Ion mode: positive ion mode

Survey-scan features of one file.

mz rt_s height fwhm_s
116.074 189 8.1e0 5
111.024 189 2.3e1 22
142.973 190 8.6e0 5
171.112 190 5.1e0 4
102.013 191 6.1e0 4
115.968 192 1.4e1 3
192.076 192 1.3e1 4
263.154 192 1.2e1 3
100.515 192 8.1e0 6
401.212 192 5.1e0 5
146.059 193 1.1e1 4
169.984 193 9.1e0 12
100.512 193 5.1e0 4
128.958 193 3.8e1 29
143.974 193 7.1e0 4
102.020 193 6.1e0 4
158.009 194 1.3e1 7
130.972 195 2.8e1 13
112.025 195 1.1e1 6
107.075 195 6.1e0 4
126.965 195 5.1e0 6
102.015 196 7.1e0 4
167.076 196 6.1e0 3
201.018 196 1.4e1 6
265.152 196 1.2e1 3
110.023 196 1.0e1 7
307.095 196 4.2e0 5
145.933 198 8.3e0 12
182.991 198 1.6e1 5
303.895 198 7.1e0 8
169.057 199 1.1e1 4
186.967 200 2.2e1 4
130.019 201 5.1e0 4
405.239 202 9.6e0 3
160.986 202 4.1e0 5
205.097 202 5.1e0 5
130.970 203 3.1e1 6
115.972 203 1.3e1 3
110.020 203 1.1e1 4
114.094 204 8.1e0 5
